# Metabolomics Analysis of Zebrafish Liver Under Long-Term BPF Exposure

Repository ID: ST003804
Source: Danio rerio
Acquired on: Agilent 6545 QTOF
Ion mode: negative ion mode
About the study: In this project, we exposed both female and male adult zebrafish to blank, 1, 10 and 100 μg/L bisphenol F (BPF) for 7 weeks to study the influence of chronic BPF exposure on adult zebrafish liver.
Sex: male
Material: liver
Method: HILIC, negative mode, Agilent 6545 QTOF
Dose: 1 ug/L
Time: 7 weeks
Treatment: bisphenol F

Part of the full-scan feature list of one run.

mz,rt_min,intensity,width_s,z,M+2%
179.1,5.91,2.1e4,20,1,-
89.0,5.91,1.3e4,23,1,-
359.1,5.91,6.8e3,10,1,22
215.0,5.91,3.8e3,24,-,-
161.0,5.91,3.4e3,23,-,-
71.0,5.91,3.0e3,24,-,-
101.0,5.91,2.9e3,23,-,-
367.1,5.91,2.5e3,9,1,-
143.0,5.91,1.9e3,16,-,-
165.0,5.91,1.2e3,6,-,-
547.2,5.91,9.7e2,6,-,-
131.0,5.91,8.4e2,24,-,-
349.2,5.91,6.9e2,21,-,-
225.1,5.91,5.2e2,22,-,-
85.0,5.91,4.8e2,24,-,-
157.1,5.93,3.4e2,12,-,-
149.0,5.95,7.1e2,22,-,-
310.1,5.95,4.9e2,4,-,-
107.0,5.95,4.4e2,22,-,-
298.1,5.96,1.3e4,4,1,-
128.0,5.96,1.3e3,8,-,-
160.1,5.96,1.0e3,8,-,-
204.1,5.96,6.5e2,8,-,-
172.0,5.96,5.8e2,6,-,-
118.1,5.98,1.3e4,6,1,-
124.0,5.98,3.8e3,5,-,-
383.1,5.98,7.8e2,7,-,-
292.0,6.00,5.8e2,4,-,-
174.0,6.01,1.5e3,11,-,-
304.1,6.03,4.3e3,6,-,-
87.0,6.03,8.2e2,30,-,-
146.0,6.03,6.1e2,8,-,-
175.0,6.05,3.5e4,8,1,-
88.0,6.05,6.1e3,7,-,-
130.1,6.05,3.7e3,8,-,-
126.0,6.05,2.1e3,4,-,-
115.0,6.05,7.3e2,8,-,-
351.1,6.06,6.2e2,4,-,-
300.0,6.08,3.5e3,8,1,-
499.1,6.11,9.0e2,14,-,-
